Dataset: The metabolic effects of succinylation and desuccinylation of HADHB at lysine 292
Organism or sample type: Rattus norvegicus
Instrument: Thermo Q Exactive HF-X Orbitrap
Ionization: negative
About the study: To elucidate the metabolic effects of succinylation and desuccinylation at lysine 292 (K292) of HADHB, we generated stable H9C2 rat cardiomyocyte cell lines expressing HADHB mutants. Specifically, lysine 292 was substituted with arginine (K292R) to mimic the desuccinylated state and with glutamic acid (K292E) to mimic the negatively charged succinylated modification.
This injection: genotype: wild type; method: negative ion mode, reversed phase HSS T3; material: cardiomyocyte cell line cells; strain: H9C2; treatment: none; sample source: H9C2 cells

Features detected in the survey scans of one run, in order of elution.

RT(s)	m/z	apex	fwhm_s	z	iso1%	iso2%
398	377.2001	1.2e6	8	-	-	-
398	109.2102	1.1e6	5	-	-	-
398	275.1653	1.1e6	10	-	-	-
398	89.0201	1.0e6	11	-	-	-
398	269.1211	9.0e5	13	-	-	-
399	578.3441	5.5e6	10	1	30	-
399	109.0872	4.7e6	6	-	-	-
399	433.3162	3.9e6	5	-	-	-
399	872.6787	3.1e6	4	-	-	-
399	937.6151	3.1e6	5	-	-	-
399	602.3446	2.8e6	9	-	-	-
399	475.3154	2.6e6	5	-	-	-
399	97.0754	2.3e6	4	-	-	-
399	109.3384	2.0e6	5	-	-	-
399	509.3522	2.0e6	6	-	-	-
399	963.6324	1.4e6	4	-	-	-
399	438.7338	1.1e6	5	-	-	-
399	97.2988	1.1e6	4	-	-	-
399	263.1299	8.9e5	22	-	-	-
400	78.2685	1.4e6	4	-	-	-
400	349.0548	6.3e6	5	1	23	45
400	432.3120	5.6e6	6	-	-	-
400	222.0760	2.6e6	4	-	-	-
400	285.1162	1.9e6	10	-	-	-
400	371.2440	1.6e6	5	-	-	-
400	521.3517	1.5e6	4	-	-	-
400	78.2710	1.2e6	4	-	-	-
400	102.0186	1.0e6	23	-	-	-
400	93.9997	9.1e5	4	-	-	-
401	94.9793	5.1e6	5	-	-	-
401	92.0204	2.3e6	4	-	-	-
401	132.8664	2.1e6	19	-	-	-
401	174.0147	1.8e6	12	-	-	-
401	793.5753	1.1e6	10	-	-	-
401	469.2927	1.0e6	13	-	-	-
401	804.5719	9.8e5	5	-	-	-
401	265.1307	8.1e5	5	-	-	-
402	257.1758	4.2e6	6	-	-	-
402	229.1806	2.3e6	22	-	-	-
402	132.8992	2.1e6	23	-	-	-
402	283.1910	1.8e6	9	-	-	-
402	845.6080	1.4e6	10	-	-	-
402	349.2151	1.1e6	4	-	-	-
403	464.2763	4.3e6	5	-	-	-
403	494.2531	3.0e6	18	-	-	-
403	764.5307	2.1e6	25	1	69	-
403	569.2699	1.7e6	15	-	-	-
403	447.0621	1.4e6	8	-	-	-
403	582.3744	9.6e5	10	-	-	-
403	431.0964	9.2e5	18	-	-	-
403	118.9312	9.0e5	7	-	-	-
403	136.8618	8.2e5	13	-	-	-
403	241.1441	6.0e5	4	-	-	-
403	267.1953	4.1e6	16	-	-	-
403	422.2664	2.7e6	5	-	-	-
403	566.3422	2.2e6	7	-	-	-
403	433.0642	1.9e6	4	-	-	-
403	778.5641	1.2e6	6	-	-	-
403	116.9710	9.3e5	9	-	-	-
403	211.0794	8.4e5	18	-	-	-
404	776.5604	2.3e6	20	-	-	-
404	281.1063	1.1e6	4	-	-	-
404	628.3594	9.9e5	3	-	-	-
404	237.1485	9.7e5	4	-	-	-
404	362.2364	9.2e5	5	-	-	-
404	142.0193	6.5e5	8	-	-	-
404	139.0752	6.5e5	4	-	-	-
405	223.0973	3.6e6	4	-	-	-
405	325.1318	1.8e6	4	-	-	-
405	307.1212	1.6e6	4	-	-	-
405	113.0233	9.7e5	26	-	-	-
405	117.0546	7.9e5	5	-	-	-
405	273.2075	4.7e5	3	-	-	-
405	101.0597	4.6e5	6	-	-	-
406	343.1679	3.8e6	4	1	23	33
406	591.4638	1.7e6	4	-	-	-
406	263.1647	1.4e6	5	-	-	-
406	752.5547	1.3e6	12	-	-	-
406	391.0645	1.2e6	16	-	-	-
406	560.4857	1.2e6	3	-	-	-
406	559.4828	9.7e5	4	-	-	-
406	788.5356	9.6e5	7	-	-	-
406	293.1596	8.9e5	4	-	-	-
406	789.6063	7.7e5	6	-	-	-
406	231.1384	7.3e5	7	-	-	-
406	353.2331	7.2e5	6	-	-	-
406	125.0233	6.3e5	7	-	-	-
406	461.3685	4.9e6	6	1	20	-
406	510.4954	2.9e6	5	-	-	-
406	582.5179	2.7e6	5	-	-	-
406	509.4885	1.8e6	4	-	-	-
406	302.0155	1.4e6	12	-	-	-
406	105.0181	9.4e5	25	-	-	-
406	561.4913	7.6e5	3	-	-	-
406	467.0633	6.0e5	4	-	-	-
406	190.9476	5.9e5	7	-	-	-
406	151.0609	4.9e5	6	-	-	-
407	309.1529	5.5e6	4	1	23	-
407	511.5001	1.6e6	4	-	-	-
407	307.2051	1.5e6	6	-	-	-
407	736.5260	1.1e6	27	-	-	-
407	525.2972	1.1e6	5	-	-	-
407	721.5029	1.1e6	18	-	-	-
407	371.1189	1.1e6	4	-	-	-
407	253.1805	1.0e6	10	-	-	-
407	78.9581	9.9e5	16	-	-	-
407	581.5154	9.6e5	4	-	-	-
407	804.5842	8.6e5	6	-	-	-
407	460.2822	8.5e5	7	-	-	-
407	323.1863	8.4e5	4	-	-	-
407	267.1588	8.0e5	7	-	-	-
407	95.0240	6.4e5	27	-	-	-
408	383.2061	2.7e6	4	-	-	-
408	353.1084	2.6e6	7	-	-	-
408	239.0679	2.1e6	3	-	-	-
408	273.1345	1.4e6	3	-	-	-
408	544.2654	1.3e6	10	-	-	-
408	433.0316	1.0e6	9	-	-	-
408	256.2000	7.7e5	4	-	-	-
408	156.9898	7.1e5	10	-	-	-
408	333.1549	5.8e5	3	-	-	-
409	283.2264	2.8e6	27	-	-	-
409	766.5438	2.0e6	10	1	57	37
409	98.0237	1.6e6	25	-	-	-
409	209.1540	1.4e6	12	-	-	-
409	335.2954	1.4e6	10	-	-	-
409	337.2383	8.2e5	5	-	-	-
409	376.0346	6.4e5	5	-	-	-
409	245.1758	5.8e5	6	-	-	-
409	358.0134	5.6e5	5	-	-	-
409	301.0159	5.8e6	14	-	-	-
409	87.0077	5.6e6	15	-	-	-
409	524.2970	3.5e6	7	1	33	-
409	83.0239	2.5e6	6	-	-	-
409	530.3017	2.4e6	4	-	-	-
409	389.2063	1.0e6	4	-	-	-
409	475.2875	9.0e5	25	-	-	-
409	455.2400	8.8e5	10	-	-	-
409	287.2221	7.6e5	8	-	-	-
409	243.1592	5.6e5	7	-	-	-
410	197.1539	4.1e6	11	-	-	-
410	431.0307	3.6e6	12	1	46	-
410	233.1897	2.2e6	4	-	-	-
410	448.2818	1.6e6	4	-	-	-
410	220.1697	1.6e6	4	-	-	-
410	404.1507	1.2e6	10	-	-	-
410	237.0910	9.8e5	25	-	-	-
410	373.0993	8.8e5	5	-	-	-
410	456.3354	6.7e5	4	-	-	-
410	698.5157	6.0e5	7	-	-	-
411	541.0829	4.6e6	10	1	40	27
411	215.1646	3.5e6	4	-	-	-
411	568.2655	2.8e6	15	-	-	-
411	449.0445	2.0e6	9	1	47	-
411	325.2017	1.9e6	4	-	-	-
411	257.1316	1.6e6	4	-	-	-
411	743.5388	1.6e6	13	-	-	-
411	246.1492	1.4e6	3	-	-	-
411	595.2890	1.3e6	13	-	-	-
411	437.2647	1.2e6	7	-	-	-
411	312.2250	1.1e6	17	-	-	-
411	463.0953	8.8e5	7	-	-	-
411	601.0450	8.7e5	13	-	-	-
411	576.2746	5.6e5	4	-	-	-
411	313.2035	4.7e5	6	-	-	-
412	241.0375	4.0e6	4	1	18	-
412	247.1872	2.4e6	4	-	-	-
412	167.0194	1.5e6	5	-	-	-
412	520.2671	9.1e5	14	-	-	-
412	357.2649	8.8e5	10	-	-	-
412	366.1487	8.3e5	3	-	-	-
412	435.0019	8.2e5	26	-	-	-
412	886.5550	7.2e5	10	-	-	-
412	485.0184	6.6e5	5	-	-	-
412	489.2768	6.4e5	6	-	-	-
412	224.0277	4.3e6	6	-	-	-
412	528.3094	4.0e6	8	-	-	-
412	225.0244	2.5e6	5	-	-	-
412	499.0710	2.3e6	6	-	-	-
412	305.1885	1.7e6	5	-	-	-
412	771.5225	1.6e6	8	-	-	-
412	743.5498	1.0e6	10	-	-	-
412	621.3006	1.0e6	16	-	-	-
412	241.0560	9.8e5	14	-	-	-
412	113.0344	7.9e5	11	-	-	-
412	585.3049	7.7e5	6	-	-	-
412	303.0122	5.3e5	9	-	-	-
412	107.9843	4.7e5	7	-	-	-
413	243.1952	2.8e6	5	-	-	-
413	501.0693	1.2e6	8	-	-	-
413	314.2391	1.1e6	5	-	-	-
413	445.0837	9.8e5	8	-	-	-
413	365.2665	8.3e5	16	-	-	-
413	884.5323	6.7e5	13	-	-	-
413	84.9896	6.6e5	9	-	-	-
414	371.0641	3.9e6	11	1	41	-
414	524.2999	3.7e6	9	-	-	-
414	259.1908	2.2e6	4	-	-	-
414	281.2110	1.1e6	14	-	-	-
414	247.1702	5.3e6	5	-	-	-
